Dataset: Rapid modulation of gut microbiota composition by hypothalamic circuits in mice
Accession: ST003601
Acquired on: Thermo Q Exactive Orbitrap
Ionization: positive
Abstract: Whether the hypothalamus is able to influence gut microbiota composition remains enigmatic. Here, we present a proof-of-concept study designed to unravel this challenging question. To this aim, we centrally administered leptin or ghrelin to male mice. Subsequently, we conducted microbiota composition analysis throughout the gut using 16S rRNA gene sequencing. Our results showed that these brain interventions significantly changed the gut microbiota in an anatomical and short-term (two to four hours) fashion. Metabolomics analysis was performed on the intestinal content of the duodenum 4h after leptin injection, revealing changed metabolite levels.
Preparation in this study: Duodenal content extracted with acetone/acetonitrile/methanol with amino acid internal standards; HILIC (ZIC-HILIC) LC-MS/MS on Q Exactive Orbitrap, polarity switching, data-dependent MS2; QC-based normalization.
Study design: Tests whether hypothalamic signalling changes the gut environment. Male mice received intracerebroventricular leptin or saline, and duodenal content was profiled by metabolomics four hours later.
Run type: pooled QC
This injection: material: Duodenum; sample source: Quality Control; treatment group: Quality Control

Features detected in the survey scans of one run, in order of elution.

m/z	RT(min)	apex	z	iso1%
76.0393	22.51	7.1e5	-	-
116.0706	22.67	1.2e6	-	-
182.9851	22.72	1.3e6	-	-
88.0757	22.72	1.2e6	-	-
104.0706	22.72	5.1e5	-	-
197.0007	22.72	4.8e5	1	6
194.1175	22.72	2.2e5	-	-
209.9459	22.72	1.8e5	-	-
180.9897	22.72	9.1e4	-	-
377.3240	22.72	8.5e4	-	-
141.9582	22.72	8.1e4	-	-
238.0991	22.72	6.3e4	-	-
110.0545	22.72	5.6e4	-	-
155.9738	22.72	4.1e4	-	-
90.0942	22.78	4.6e4	-	-
215.9796	22.78	3.8e4	-	-
223.9615	22.89	4.9e4	-	-
154.9901	22.99	5.9e4	-	-
114.0989	23.04	4.2e4	-	-
239.6421	23.04	3.8e4	-	-
153.1021	23.21	4.4e4	-	-
141.1134	23.26	5.1e5	-	-
286.6916	23.26	6.2e4	-	-
293.8956	23.26	4.9e4	-	-
144.9821	23.31	1.3e6	-	-
142.9480	23.31	1.0e5	-	-
277.9217	23.31	7.2e4	-	-
209.0920	23.31	5.5e4	-	-
130.1590	23.37	1.1e6	-	-
88.0757	23.37	1.1e6	-	-
208.9183	23.37	1.0e5	-	-
227.9254	23.37	5.1e4	-	-
441.3399	23.37	3.9e4	-	-
108.0575	23.42	1.2e5	-	-
158.9640	23.42	7.5e4	-	-
97.0396	23.42	7.3e4	-	-
90.9766	23.47	1.2e5	-	-
135.0028	23.47	7.0e4	-	-
175.9541	23.53	7.0e4	-	-
254.6528	23.53	4.8e4	-	-
81.0482	23.58	3.9e4	-	-
75.0917	23.63	7.5e4	-	-
222.1487	23.74	5.5e4	-	-
184.9855	23.79	7.8e5	1	6
199.0011	23.79	3.4e5	1	7
139.9878	23.79	3.1e5	-	-
201.9756	23.79	2.1e5	-	-
181.0143	23.79	1.4e5	-	-
211.9463	23.79	5.2e4	-	-
226.0119	23.85	2.9e5	1	8
141.9833	23.85	1.1e5	-	-
131.5335	23.85	4.3e4	-	-
182.0222	23.85	3.9e4	-	-
114.0625	23.90	1.0e5	-	-
215.9838	23.90	6.9e4	-	-
111.0202	23.90	4.1e4	-	-
140.9957	23.90	3.7e4	-	-
106.0457	23.95	1.4e5	-	-
83.0396	23.95	1.2e5	-	-
243.0020	23.95	1.0e5	-	-
203.9710	23.95	7.4e4	-	-
188.9784	23.95	4.2e4	-	-
217.9793	23.95	4.1e4	-	-
130.1590	24.01	1.1e6	-	-
88.0757	24.01	1.0e6	-	-
79.9897	24.01	5.2e5	-	-
141.1134	24.01	4.7e5	-	-
60.0811	24.01	3.1e5	-	-
183.0098	24.01	5.5e4	-	-
244.9975	24.01	4.9e4	-	-
181.1334	24.06	3.8e4	-	-
88.0757	24.17	1.1e6	-	-
61.0399	24.22	3.2e5	-	-
83.0404	24.22	1.3e5	-	-
195.9934	24.27	4.4e4	-	-
172.1524	24.33	4.4e4	-	-
95.0634	24.59	3.8e4	-	-
83.0804	24.65	1.3e5	-	-
400.3205	24.65	6.0e4	-	-
142.9385	24.65	4.2e4	-	-
144.9821	24.76	1.4e6	-	-
225.2072	24.76	1.1e5	-	-
82.0481	24.81	7.0e5	-	-
144.9821	24.97	1.4e6	-	-
76.0393	24.97	5.9e5	-	-
82.0526	25.02	5.5e4	-	-
130.1590	25.08	1.0e6	-	-
79.9898	25.24	4.6e5	-	-
130.1590	25.34	9.7e5	-	-
116.0706	25.34	9.2e5	-	-
88.0757	25.34	8.5e5	-	-
141.1134	25.34	3.6e5	-	-
114.0703	25.40	7.2e4	-	-
218.9810	25.40	5.0e4	-	-
79.9897	25.56	5.6e5	-	-
94.0525	25.56	4.2e5	1	11
141.1134	25.56	3.9e5	-	-
81.0252	25.56	5.2e4	-	-
144.9821	25.61	1.6e6	-	-
116.0705	25.61	1.0e6	-	-
130.1590	25.61	9.4e5	-	-
115.0695	25.61	5.1e5	-	-
60.0810	25.61	2.9e5	-	-
83.0803	25.61	1.6e5	-	-
201.9908	25.61	9.4e4	-	-
67.0418	25.77	3.7e5	1	10
114.0696	25.77	5.9e4	-	-
199.9171	25.77	4.4e4	-	-
60.0810	25.83	2.8e5	1	7
116.0706	25.88	9.4e5	-	-
76.0393	25.88	4.2e5	-	-
130.1590	25.94	8.9e5	-	-
83.0582	25.94	3.8e5	-	-
90.0549	25.99	1.7e6	-	-
94.0525	26.04	4.5e5	-	-
141.1134	26.04	4.1e5	-	-
277.9216	26.04	8.5e4	-	-
82.0526	26.04	6.8e4	-	-
95.0633	26.04	4.8e4	-	-
257.9336	26.04	4.1e4	-	-
83.0399	26.10	1.5e5	-	-
208.9183	26.10	1.5e5	-	-
61.0399	26.21	2.9e5	-	-
116.0705	26.26	1.6e6	-	-
74.0601	26.26	1.6e6	-	-
104.0706	26.26	1.1e6	1	5
130.1590	26.26	8.4e5	-	-
104.1069	26.26	7.8e5	-	-
88.0756	26.26	7.2e5	-	-
76.0393	26.26	6.7e5	-	-
72.0808	26.26	6.1e5	-	-
162.0760	26.26	6.5e4	-	-
114.0701	26.26	6.2e4	-	-
133.0317	26.26	4.5e4	-	-
107.9668	26.31	1.4e6	-	-
83.0402	26.31	1.6e5	-	-
108.0681	26.42	5.0e5	-	-
83.0674	26.42	6.5e4	-	-
74.0964	26.47	1.5e6	-	-
96.0637	26.47	4.1e5	-	-
192.9444	26.47	3.2e5	-	-
82.0526	26.47	7.2e4	-	-
114.0621	26.47	7.0e4	-	-
293.8955	26.47	6.3e4	-	-
167.9224	26.47	6.1e4	-	-
144.9821	26.53	1.7e6	-	-
130.1590	26.53	8.3e5	-	-
88.0757	26.53	5.9e5	-	-
250.9027	26.53	7.2e4	-	-
74.0601	26.85	3.7e5	-	-
108.0681	26.90	5.5e5	-	-
82.0526	26.90	8.2e4	-	-
114.0703	26.96	7.0e4	-	-
94.0525	27.01	4.7e5	-	-
96.0637	27.01	3.9e5	-	-
74.0601	27.06	3.9e5	-	-
84.0441	27.06	4.2e4	-	-
90.0549	27.12	1.7e6	-	-
148.9933	27.12	7.1e5	-	-
137.0458	27.12	6.1e5	-	-
84.0574	27.12	5.7e5	-	-
83.0578	27.12	5.2e5	-	-
76.0393	27.12	4.8e5	-	-
67.0418	27.12	4.3e5	-	-
83.0804	27.12	2.3e5	-	-
241.0016	27.12	1.5e5	-	-
82.0481	27.17	8.0e5	-	-
108.0682	27.17	5.5e5	-	-
165.9254	27.17	1.6e5	-	-
181.8992	27.17	7.3e4	-	-
96.0574	27.17	7.1e4	-	-
240.9435	27.17	5.6e4	-	-
266.8765	27.17	4.6e4	-	-
81.0477	27.33	1.2e5	-	-
82.0527	27.33	9.1e4	-	-
137.0457	27.39	6.4e5	-	-
115.0695	27.39	4.5e5	-	-
83.0404	27.39	2.3e5	-	-
84.0807	27.44	8.3e5	-	-
96.0637	27.44	4.6e5	-	-
76.0393	27.44	4.6e5	-	-
224.0115	27.44	1.4e5	-	-
249.8437	27.44	4.7e4	-	-
104.0706	27.49	4.8e5	-	-
191.9621	27.49	3.9e4	-	-
83.0805	27.55	2.6e5	-	-
95.0636	27.55	5.9e4	-	-
107.9668	27.60	1.2e6	-	-
130.1590	27.60	7.5e5	-	-
108.0682	27.60	6.3e5	-	-
94.0525	27.60	5.4e5	-	-
60.0810	27.60	3.3e5	-	-
199.9752	27.60	2.4e5	-	-
83.0812	27.60	1.8e5	-	-
114.0707	27.60	6.1e4	-	-
247.8468	27.60	4.9e4	-	-
116.0706	27.65	1.2e6	-	-
96.0574	27.65	6.5e4	-	-
88.0757	27.71	5.2e5	-	-
115.0699	27.71	4.1e5	-	-
